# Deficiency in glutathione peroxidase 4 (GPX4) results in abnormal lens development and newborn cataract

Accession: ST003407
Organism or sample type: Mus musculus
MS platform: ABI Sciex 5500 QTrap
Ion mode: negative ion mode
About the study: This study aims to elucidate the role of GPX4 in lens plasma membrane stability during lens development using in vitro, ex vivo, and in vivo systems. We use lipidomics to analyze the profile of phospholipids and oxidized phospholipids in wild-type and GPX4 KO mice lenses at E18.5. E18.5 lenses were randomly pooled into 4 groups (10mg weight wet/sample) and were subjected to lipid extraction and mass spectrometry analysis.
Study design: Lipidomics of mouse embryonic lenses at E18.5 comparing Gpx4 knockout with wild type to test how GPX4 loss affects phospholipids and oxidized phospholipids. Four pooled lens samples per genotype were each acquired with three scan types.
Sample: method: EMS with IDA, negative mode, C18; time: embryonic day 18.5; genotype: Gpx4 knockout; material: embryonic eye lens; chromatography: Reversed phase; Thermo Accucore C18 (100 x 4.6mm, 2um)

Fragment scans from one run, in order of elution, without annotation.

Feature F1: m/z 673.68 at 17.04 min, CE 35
254.60:100 | 255.84:15 | 280.35:14 | 280.71:21 | 309.41:18 | 343.52:14 | 361.98:24 | 390.57:47 | 408.84:18 | 505.48:17

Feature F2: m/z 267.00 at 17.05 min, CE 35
118.24:36 | 138.32:59 | 142.23:33 | 162.34:53 | 182.49:39 | 198.18:59 | 202.66:40 | 206.55:41 | 226.35:52 | 246.45:100

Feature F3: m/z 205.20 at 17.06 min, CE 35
118.14:20 | 120.35:48 | 140.33:61 | 144.42:33 | 160.29:56 | 164.45:91 | 176.33:9 | 184.32:100 | 186.52:43 | 205.21:52

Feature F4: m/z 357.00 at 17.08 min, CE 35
192.45:27 | 204.26:20 | 248.52:22 | 272.24:28 | 298.27:27 | 300.45:29 | 312.43:23 | 316.46:100 | 336.40:64 | 338.22:24

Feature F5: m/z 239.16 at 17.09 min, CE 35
194.40:24 | 218.18:100 | 219.34:6 | 239.30:29

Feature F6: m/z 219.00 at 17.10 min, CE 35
134.39:6 | 142.29:10 | 154.18:11 | 156.41:14 | 158.29:19 | 158.90:7 | 170.34:4 | 172.40:100 | 178.54:10 | 198.29:40

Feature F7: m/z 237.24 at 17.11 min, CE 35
152.27:8 | 172.35:8 | 194.34:6 | 198.26:4 | 216.30:100 | 217.14:12 | 218.18:30 | 237.31:24

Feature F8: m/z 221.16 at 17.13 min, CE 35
112.36:34 | 116.27:9 | 154.23:29 | 156.37:30 | 158.41:43 | 174.26:27 | 176.46:14 | 180.36:12 | 200.28:100 | 202.43:15

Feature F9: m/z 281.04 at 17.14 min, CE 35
132.55:9 | 152.78:8 | 176.34:12 | 216.34:12 | 218.28:10 | 232.59:12 | 234.27:100 | 238.32:61 | 240.32:16 | 260.35:23

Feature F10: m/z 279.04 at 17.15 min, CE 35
130.33:15 | 150.15:27 | 150.96:9 | 160.74:11 | 175.23:9 | 218.52:11 | 236.28:100 | 258.26:29 | 260.41:31 | 279.32:10

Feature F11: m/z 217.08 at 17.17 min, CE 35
114.12:25 | 132.31:44 | 144.16:32 | 152.19:62 | 154.13:22 | 156.33:99 | 178.37:31 | 196.32:94 | 198.48:24 | 216.92:100

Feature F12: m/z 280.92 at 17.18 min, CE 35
176.71:11 | 216.41:5 | 234.31:100 | 238.18:46 | 240.47:7 | 260.37:12 | 262.28:5

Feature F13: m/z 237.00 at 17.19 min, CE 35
216.23:100 | 218.18:13

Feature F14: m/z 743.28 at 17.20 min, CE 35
316.58:27 | 325.92:50 | 341.04:70 | 380.47:60 | 386.64:73 | 404.42:100 | 663.14:33 | 665.26:77 | 723.45:83 | 724.62:53

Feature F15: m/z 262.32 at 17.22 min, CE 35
172.25:9 | 202.68:5 | 219.02:7 | 222.36:8 | 241.40:14 | 242.26:100 | 244.14:11 | 262.25:48

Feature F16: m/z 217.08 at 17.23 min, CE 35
128.27:24 | 132.36:39 | 152.31:41 | 154.31:24 | 156.21:100 | 158.24:15 | 176.31:42 | 178.95:12 | 196.29:47 | 198.36:33

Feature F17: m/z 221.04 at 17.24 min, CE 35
148.27:100 | 154.39:14 | 156.29:14 | 157.30:4 | 174.30:15 | 200.41:10 | 205.05:6

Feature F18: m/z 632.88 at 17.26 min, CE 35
309.51:35 | 358.30:43 | 374.57:46 | 388.49:43 | 448.42:48 | 468.57:43 | 470.43:46 | 508.42:51 | 614.38:100 | 632.62:62

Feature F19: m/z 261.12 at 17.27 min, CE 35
132.36:51 | 154.16:100 | 168.36:24 | 172.33:30 | 196.62:28 | 200.42:54 | 214.52:68 | 216.35:43 | 220.32:30 | 240.20:72

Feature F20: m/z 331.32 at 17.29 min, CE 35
166.54:38 | 186.26:38 | 206.62:31 | 216.36:41 | 222.36:35 | 226.51:100 | 290.48:49 | 310.52:72 | 312.23:26 | 331.45:73

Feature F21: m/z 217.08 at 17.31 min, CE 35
112.39:27 | 132.18:37 | 148.20:16 | 152.34:39 | 156.29:100 | 166.42:17 | 170.47:19 | 176.34:17 | 196.38:52 | 217.33:21

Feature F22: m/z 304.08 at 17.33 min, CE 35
174.40:25 | 186.18:18 | 196.20:21 | 196.90:21 | 197.49:100 | 218.79:21 | 235.22:25 | 257.36:40 | 263.18:21 | 283.44:39

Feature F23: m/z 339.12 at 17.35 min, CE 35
162.47:100 | 194.40:17 | 214.28:27 | 232.25:26 | 254.32:25 | 274.41:22 | 278.43:30 | 298.21:94 | 318.37:74 | 320.54:31

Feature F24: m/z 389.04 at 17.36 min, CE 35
264.50:23 | 274.52:24 | 304.41:62 | 306.38:20 | 328.44:100 | 344.53:49 | 348.45:62 | 352.39:54 | 368.39:70 | 370.31:80

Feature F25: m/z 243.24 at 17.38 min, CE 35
130.22:36 | 152.22:73 | 162.35:37 | 170.67:28 | 174.24:94 | 182.26:39 | 198.29:21 | 214.50:37 | 222.35:100 | 243.19:21

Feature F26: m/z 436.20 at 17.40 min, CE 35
218.34:47 | 303.34:49 | 307.63:88 | 311.37:100 | 331.47:55 | 335.51:94 | 345.35:90 | 355.38:76 | 391.43:76 | 415.68:55

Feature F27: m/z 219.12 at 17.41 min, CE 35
154.31:22 | 155.29:5 | 156.34:9 | 171.49:11 | 172.45:100 | 173.24:9

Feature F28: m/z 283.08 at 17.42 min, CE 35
152.59:18 | 170.29:24 | 178.27:51 | 180.72:19 | 218.15:19 | 226.56:19 | 242.27:33 | 254.45:33 | 262.43:100 | 264.34:81

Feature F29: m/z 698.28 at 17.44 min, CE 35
266.16:67 | 322.56:33 | 330.62:81 | 380.34:44 | 381.50:52 | 404.16:100 | 434.52:63 | 440.76:70 | 469.18:74 | 620.47:37

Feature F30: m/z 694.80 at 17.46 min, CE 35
320.52:27 | 384.42:44 | 424.44:27 | 450.36:25 | 490.24:37 | 506.60:57 | 522.33:29 | 550.57:28 | 674.83:28 | 694.60:100

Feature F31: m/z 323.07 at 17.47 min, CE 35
164.64:24 | 178.14:18 | 192.31:28 | 218.47:57 | 220.34:28 | 238.21:50 | 258.37:27 | 282.35:41 | 302.35:100 | 304.31:24

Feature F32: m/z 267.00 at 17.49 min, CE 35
162.38:53 | 164.46:57 | 178.26:57 | 182.21:40 | 198.17:65 | 206.18:95 | 216.47:100 | 226.46:37 | 246.39:82 | 267.01:83

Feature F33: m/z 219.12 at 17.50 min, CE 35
134.35:5 | 154.27:20 | 156.39:8 | 157.07:5 | 172.43:100 | 198.25:4

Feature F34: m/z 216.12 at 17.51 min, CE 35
117.43:5 | 155.42:100 | 155.96:25 | 156.60:7 | 157.37:28 | 170.16:8 | 195.43:8 | 197.26:4

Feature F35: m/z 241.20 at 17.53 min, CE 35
116.35:47 | 130.31:24 | 132.39:100 | 150.55:22 | 154.43:26 | 156.48:22 | 180.40:19 | 192.22:22 | 196.50:20 | 220.35:88

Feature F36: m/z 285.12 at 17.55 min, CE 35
178.31:24 | 180.37:48 | 182.58:35 | 216.34:39 | 220.32:41 | 222.53:41 | 236.42:25 | 244.34:99 | 264.36:100 | 266.41:29

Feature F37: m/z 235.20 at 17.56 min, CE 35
130.49:13 | 134.20:37 | 136.28:18 | 171.38:44 | 174.59:24 | 194.36:37 | 206.39:42 | 214.45:100 | 216.36:54 | 235.31:30

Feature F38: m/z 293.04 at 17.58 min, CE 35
144.33:9 | 158.42:7 | 168.15:8 | 185.04:10 | 232.40:13 | 248.41:11 | 252.45:8 | 272.20:11 | 274.23:100 | 275.23:13

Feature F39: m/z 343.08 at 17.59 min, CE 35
154.52:11 | 216.35:13 | 234.33:11 | 238.28:11 | 258.48:15 | 296.54:12 | 298.18:17 | 302.41:54 | 322.47:100 | 324.33:18

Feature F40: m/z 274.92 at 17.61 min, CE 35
116.27:45 | 170.31:55 | 186.36:36 | 190.33:32 | 202.69:38 | 212.28:45 | 214.40:34 | 230.31:71 | 232.34:55 | 254.43:100

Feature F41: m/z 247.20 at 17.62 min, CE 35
118.24:11 | 142.17:13 | 174.24:13 | 178.40:21 | 182.50:9 | 186.34:11 | 199.47:11 | 200.56:100 | 206.30:39 | 226.35:36

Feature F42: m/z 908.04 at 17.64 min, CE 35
182.06:29 | 353.52:86 | 368.38:29 | 406.48:100 | 434.16:29 | 438.58:29 | 499.49:43 | 582.62:29 | 685.58:29 | 703.92:64

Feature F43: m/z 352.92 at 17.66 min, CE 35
188.56:18 | 204.39:24 | 228.40:17 | 248.28:54 | 268.47:36 | 292.24:35 | 304.44:51 | 312.36:100 | 332.43:79 | 334.27:20

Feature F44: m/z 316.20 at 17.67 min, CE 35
142.38:6 | 171.50:15 | 269.40:100 | 295.35:9 | 297.21:52 | 316.15:12 | 316.55:42

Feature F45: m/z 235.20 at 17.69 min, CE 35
116.41:24 | 134.13:32 | 136.30:33 | 166.23:66 | 170.28:46 | 171.39:93 | 194.08:39 | 206.38:27 | 214.36:100 | 216.25:65

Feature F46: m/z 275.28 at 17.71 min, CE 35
140.15:17 | 142.29:28 | 170.43:56 | 190.21:19 | 202.55:21 | 210.23:30 | 232.23:36 | 234.34:33 | 254.48:100 | 275.18:16

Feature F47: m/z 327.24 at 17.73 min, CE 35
153.34:29 | 182.36:14 | 220.68:10 | 222.23:15 | 242.34:54 | 266.36:41 | 280.38:9 | 286.32:26 | 306.40:100 | 308.61:22

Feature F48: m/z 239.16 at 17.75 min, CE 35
154.31:100 | 170.09:30 | 171.11:18 | 174.44:16 | 178.44:43 | 194.41:48 | 196.31:52 | 198.20:26 | 198.83:33 | 218.75:13

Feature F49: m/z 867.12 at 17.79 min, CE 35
300.24:58 | 332.40:75 | 426.38:69 | 436.76:53 | 448.21:67 | 525.84:58 | 604.50:64 | 622.72:67 | 702.60:53 | 826.87:100

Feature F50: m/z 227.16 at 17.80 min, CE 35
114.29:10 | 136.65:13 | 138.51:17 | 140.28:14 | 142.28:63 | 162.48:100 | 166.38:20 | 178.47:9 | 186.51:17 | 207.29:15

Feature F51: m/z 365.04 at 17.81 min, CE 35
232.33:52 | 240.41:39 | 260.37:28 | 274.30:60 | 292.33:93 | 304.32:56 | 316.34:27 | 324.59:45 | 344.39:100 | 346.42:27

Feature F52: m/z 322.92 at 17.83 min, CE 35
178.29:45 | 192.27:32 | 198.33:61 | 214.55:38 | 218.54:50 | 238.52:42 | 258.48:28 | 282.43:100 | 302.42:53 | 304.54:34

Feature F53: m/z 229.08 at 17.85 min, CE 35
110.32:19 | 116.31:40 | 160.42:100 | 166.53:29 | 180.20:32 | 182.28:44 | 188.64:32 | 200.28:28 | 208.54:48 | 210.48:31

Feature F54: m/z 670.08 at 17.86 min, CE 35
352.34:15 | 387.38:15 | 449.62:22 | 465.51:11 | 477.71:41 | 485.43:22 | 669.72:100

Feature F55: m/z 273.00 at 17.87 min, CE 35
104.20:15 | 142.50:26 | 168.59:37 | 170.40:29 | 180.38:14 | 208.35:25 | 212.42:17 | 232.41:100 | 244.36:25 | 252.26:30

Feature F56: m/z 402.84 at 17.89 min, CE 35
278.30:29 | 298.37:77 | 302.51:32 | 314.44:40 | 318.48:26 | 322.43:53 | 338.36:29 | 342.40:69 | 362.44:71 | 382.42:100

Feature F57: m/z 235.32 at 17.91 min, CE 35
150.29:42 | 170.37:18 | 171.33:36 | 186.39:19 | 190.55:46 | 194.35:29 | 206.26:25 | 214.46:100 | 216.22:55 | 235.49:20

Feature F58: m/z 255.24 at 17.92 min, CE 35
109.56:17 | 122.59:18 | 155.21:28 | 157.17:36 | 170.41:100 | 190.32:32 | 194.62:18 | 214.19:26 | 234.27:48 | 255.32:45

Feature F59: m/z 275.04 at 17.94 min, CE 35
107.95:44 | 142.33:42 | 158.31:32 | 170.43:53 | 190.16:35 | 214.17:89 | 232.30:56 | 234.18:77 | 254.37:100 | 275.04:61

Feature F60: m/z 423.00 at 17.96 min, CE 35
213.46:19 | 298.26:100 | 302.39:20 | 318.38:58 | 334.40:18 | 342.33:26 | 356.37:17 | 362.36:19 | 382.42:35 | 402.45:36

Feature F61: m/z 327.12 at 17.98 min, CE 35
182.29:10 | 240.47:14 | 242.46:37 | 280.57:9 | 282.59:8 | 286.50:20 | 298.11:8 | 306.46:100 | 308.46:8 | 311.40:7

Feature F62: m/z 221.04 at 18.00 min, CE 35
112.20:34 | 154.28:83 | 154.70:40 | 156.30:48 | 160.24:48 | 172.51:40 | 174.22:85 | 176.50:100 | 180.28:72 | 200.21:37
